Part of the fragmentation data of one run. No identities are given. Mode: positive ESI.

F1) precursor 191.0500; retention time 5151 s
strong (>30%): 116.9872 129.9587 144.9822 145.9899 175.0489
medium (5-30%): 98.9766 119.0029 145.0271 146.9978 162.9562 162.9928 163.0376 175.9641
weak (<5%): 120.0236

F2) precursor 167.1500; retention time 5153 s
strong (>30%): 51.0723 58.9970 74.9464 119.9746 120.0236 122.0966 123.8530 126.8873 136.0055 139.1229 152.9219

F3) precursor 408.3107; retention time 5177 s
strong (>30%): 390.9110
medium (5-30%): 120.0233 251.0465 318.7920 363.2536 389.8047
weak (<5%): 116.0747 130.1020 141.0387 222.1917 331.8994 397.1693 402.7154 405.0578

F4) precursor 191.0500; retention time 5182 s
strong (>30%): 116.9872 129.9586 144.9821 145.9899
medium (5-30%): 98.9766 119.0028 145.0270 146.9977 162.9564 162.9926 175.0489 175.9641
weak (<5%): 100.9921 126.9716

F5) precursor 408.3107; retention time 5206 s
strong (>30%): 390.9110
medium (5-30%): 318.7919 363.2525 389.8047
weak (<5%): 130.0308 177.1252 272.3083 273.9244 300.1385 319.7743 345.8467 348.1546 381.9827 403.1978

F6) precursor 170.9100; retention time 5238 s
strong (>30%): 51.9539 55.9899 66.9143 67.9475 79.0139 84.9145 111.8485 116.1448 120.0233 147.0445 152.9035 163.8180

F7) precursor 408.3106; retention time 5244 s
strong (>30%): 390.9108
medium (5-30%): 120.0239 318.7923 363.2529 389.8054
weak (<5%): 127.9582 143.8979 144.1460 180.1679 216.8394 220.7625 246.0572 252.7608 356.9619

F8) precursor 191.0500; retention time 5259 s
strong (>30%): 116.9872 129.9586 144.9821 145.9899
medium (5-30%): 98.9766 119.0028 145.0270 146.9978 162.9562 162.9928 175.0489 175.9641
weak (<5%): 126.9827 163.0376

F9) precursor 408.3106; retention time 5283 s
strong (>30%): 390.9107
medium (5-30%): 251.0464 318.7921 363.2538 389.8051
weak (<5%): 205.1293 225.2163 345.8513 363.8618

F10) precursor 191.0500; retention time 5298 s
strong (>30%): 116.9872 129.9586 144.9822 145.9900
medium (5-30%): 98.9764 119.0029 146.9977 162.9563 162.9927 175.0489 175.9642
weak (<5%): 145.0268 147.9688 163.0377

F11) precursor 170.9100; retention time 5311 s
strong (>30%): 104.9547 105.0344 117.9144 120.0238 126.9958 147.0307 152.9037 167.1776
medium (5-30%): 66.0985 81.8880 84.0057 100.1004 110.8411 126.1182

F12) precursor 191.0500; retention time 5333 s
strong (>30%): 116.9872 129.9586 144.9822 145.9899
medium (5-30%): 98.9767 119.0028 146.9978 162.9562 162.9927 175.0490 175.9642
weak (<5%): 126.9717 145.0269 163.0376

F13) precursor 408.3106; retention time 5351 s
strong (>30%): 390.9110
medium (5-30%): 120.0238 318.7925 363.2532 389.8053
weak (<5%): 182.1765 191.0922 207.1642 223.0603 251.0466 341.2379 345.8549 367.7900 393.1600

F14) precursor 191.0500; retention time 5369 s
strong (>30%): 116.9872 129.9586 144.9822 145.9900
medium (5-30%): 98.9766 119.0028 126.9715 146.9977 162.9565 162.9925 175.0488 175.9641
weak (<5%): 100.9921 145.0266

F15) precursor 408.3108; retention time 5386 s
strong (>30%): 390.9108
medium (5-30%): 318.7921 389.8051
weak (<5%): 102.9513 105.0479 120.0236 215.2556 251.0475 266.2977 274.1015 287.0797 321.2432 363.2534 377.2309

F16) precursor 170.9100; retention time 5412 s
strong (>30%): 77.9839 98.0363 109.0282 117.9952 120.0236 132.8318 152.9032 168.0854

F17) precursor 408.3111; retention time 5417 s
strong (>30%): 390.9109
medium (5-30%): 120.0237 251.0467 318.7917 363.2538 389.8050
weak (<5%): 208.1351 211.8609 267.2236 275.2205 306.9940 340.1965 345.8498 396.4574

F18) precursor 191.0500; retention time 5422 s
strong (>30%): 116.9872 129.9586 144.9822 145.9899
medium (5-30%): 98.9766 119.0028 146.9977 162.9563 162.9925 175.0489 175.9642
weak (<5%): 126.9715 126.9828 145.0268

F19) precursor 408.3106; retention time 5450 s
strong (>30%): 389.8055 390.9108
medium (5-30%): 120.0238 251.0467 318.7935 363.2542
weak (<5%): 155.9475 156.8615 225.9351 236.7943 280.0579 280.9789 303.0311 347.8020

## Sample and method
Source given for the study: environmental samples
MS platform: LTQ Orbitrap Velos Pro
Treatment: DBNPA biocide
Material: stream water
Health: hydraulic fracturing impacted
Microcosm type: abiotic
Setting: Alex Branch stream
Time: day 7
Study: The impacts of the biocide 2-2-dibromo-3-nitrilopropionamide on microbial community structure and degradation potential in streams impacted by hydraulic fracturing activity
